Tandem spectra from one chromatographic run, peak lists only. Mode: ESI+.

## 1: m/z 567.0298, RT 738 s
95.088:8 105.071:9 158.962:40 173.150:9 226.950:100 227.215:7 227.956:26 254.279:10 282.281:7 282.324:9 294.940:20 297.946:7 299.208:9 313.327:7 322.097:7 343.208:8 355.371:8 362.925:60 364.932:11 430.911:68 492.772:8 521.591:8 528.982:8 532.347:9 533.339:7 563.856:8 564.559:7 564.629:11

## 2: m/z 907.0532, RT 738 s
107.083:10 158.959:11 159.970:13 226.951:100 227.959:7 228.955:7 233.241:7 241.109:9 241.172:12 243.119:8 243.938:8 245.099:11 246.133:10 247.087:7 296.050:8 362.928:27 430.913:22 431.922:13 498.899:20 566.886:10 634.867:16 685.434:16 702.867:20 704.904:8 770.844:39 838.040:8 838.847:9 843.157:8

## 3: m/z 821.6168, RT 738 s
134.090:4 156.185:4 157.090:4 158.965:6 160.116:5 161.111:4 162.127:7 163.128:6 164.142:4 166.092:5 210.118:4 226.949:16 270.986:4 422.891:4 430.910:4 467.526:4 475.966:4 486.796:4 488.343:4 490.411:3 511.844:4 515.880:5 685.432:100 685.517:4 686.435:41 687.446:6 688.441:5 819.582:6

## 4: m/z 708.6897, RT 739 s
226.954:2 294.932:2 327.070:1 383.137:3 432.924:1 439.203:15 440.207:3 441.211:1 495.264:44 496.269:17 497.272:3 551.327:23 552.327:11 553.334:3 607.389:15 607.710:2 608.391:7 663.453:100 664.456:45 664.541:2 665.459:10 666.464:3 704.420:2 705.427:3 705.453:4 706.141:1 706.437:2 706.513:1

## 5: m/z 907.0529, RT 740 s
107.971:7 158.963:14 158.985:6 161.822:6 200.944:7 226.950:100 227.952:8 241.177:9 244.123:12 245.102:15 247.128:6 294.943:8 295.031:7 362.925:24 377.301:6 388.902:7 430.910:16 465.219:7 498.906:7 508.164:6 566.890:12 566.903:10 634.876:25 685.433:10 686.438:10 702.859:23 770.852:16 838.830:14

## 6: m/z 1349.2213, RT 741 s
158.963:6 226.948:9 334.929:4 353.114:4 430.912:6 435.070:6 498.904:4 547.875:4 566.890:6 601.302:5 634.878:8 685.437:100 686.438:59 687.437:13 688.427:10 702.873:5 703.448:5 726.447:5 828.834:5 977.921:4 992.873:4 1018.313:5 1018.764:4 1020.575:5 1027.324:4 1196.672:5 1335.562:4 1346.698:4

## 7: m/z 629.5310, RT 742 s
122.096:23 158.966:30 214.149:27 226.951:100 227.960:28 255.226:21 276.177:22 293.260:27 294.935:25 320.322:26 323.310:21 327.347:22 358.157:22 362.927:59 430.917:42 445.545:26 464.357:26 476.297:24 490.860:22 498.912:32 499.020:25 505.186:23 557.901:23 563.456:29 592.344:26 626.328:24 626.631:43 629.534:22

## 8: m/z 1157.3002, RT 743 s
148.926:7 158.963:15 226.950:20 239.183:7 270.979:9 349.262:6 362.927:11 425.158:6 474.765:6 474.930:9 486.938:6 489.386:6 490.263:6 494.103:6 494.564:100 495.569:59 497.386:8 498.901:10 630.613:8 685.454:6 749.107:7 756.531:6 771.844:7 907.507:6 949.876:6 1019.761:6 1120.344:6 1127.963:7

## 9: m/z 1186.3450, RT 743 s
158.967:11 226.949:17 330.848:6 362.932:6 379.907:6 388.871:7 409.111:8 472.898:6 478.527:7 507.147:5 511.849:7 519.585:6 521.573:6 522.596:100 522.668:7 523.554:5 523.602:36 524.600:14 610.888:7 622.475:8 685.442:11 704.863:6 712.799:6 862.075:5 906.812:5 906.890:5 1038.290:6 1131.882:6

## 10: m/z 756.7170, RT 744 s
149.108:6 158.957:6 216.925:8 226.951:11 250.122:6 271.977:6 345.243:6 357.081:7 362.927:15 391.221:6 445.377:6 488.402:6 494.577:7 498.903:11 522.606:11 685.433:12 686.434:17 711.381:13 712.385:100 713.385:37 714.385:8 718.714:7 727.510:6 728.004:6 752.417:16 752.564:8 753.427:6 754.605:6

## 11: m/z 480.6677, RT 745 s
128.954:37 158.959:41 161.084:39 202.214:38 210.116:42 226.953:100 240.270:32 256.265:26 257.272:33 265.963:61 309.151:32 357.321:29 369.849:55 381.308:45 412.899:29 413.194:37 413.271:30 414.206:34 438.421:38 439.151:36 440.148:29 441.292:31 444.307:36 477.393:46 478.244:31 478.353:31 478.530:57 478.745:42

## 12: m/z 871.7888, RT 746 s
211.077:8 211.123:8 216.927:8 217.115:10 226.950:100 362.925:22 363.941:9 430.914:19 480.549:7 489.356:7 494.090:8 498.903:17 516.786:10 533.254:10 564.907:8 566.892:16 592.266:20 593.271:31 594.286:18 597.478:7 641.880:8 698.976:8 703.538:7 770.872:12 830.280:7 868.577:12 869.563:8 869.685:21

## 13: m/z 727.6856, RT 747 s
109.973:2 216.921:2 224.173:2 226.952:7 253.281:2 259.920:2 312.357:2 362.927:4 566.819:2 592.811:3 623.419:2 665.170:2 684.392:3 685.435:100 686.267:2 686.437:58 686.549:2 687.438:14 688.456:4 689.914:2 698.492:2 703.396:2 704.464:2 715.809:2 723.265:2 725.536:2 725.650:2 725.927:2

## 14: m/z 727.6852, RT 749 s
135.007:2 184.079:3 226.951:6 243.952:3 294.953:3 320.861:5 321.863:2 341.269:3 362.928:3 472.916:3 502.886:3 545.122:3 547.894:3 592.817:4 660.795:3 670.369:3 685.435:100 686.350:3 686.438:62 686.521:3 687.221:2 687.439:13 695.471:3 703.438:3 704.447:2 709.398:3 709.987:3 725.525:4

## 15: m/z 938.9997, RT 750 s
105.071:7 159.968:9 186.799:11 226.951:100 262.154:8 281.161:8 362.930:12 362.962:8 380.892:7 388.863:7 430.914:33 431.914:10 463.855:7 488.810:8 522.594:18 566.871:11 632.913:7 634.875:10 639.004:7 702.870:7 770.845:13 803.606:8 874.575:7 874.969:8 890.285:8 892.287:7 921.001:9 934.905:8

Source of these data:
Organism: Cyanobacteria
Acquired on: maXis
Preparation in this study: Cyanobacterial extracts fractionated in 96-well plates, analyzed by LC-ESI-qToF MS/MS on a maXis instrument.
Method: LC-ESI-qToF MS/MS, maXis
Dataset: Cyanobacteria
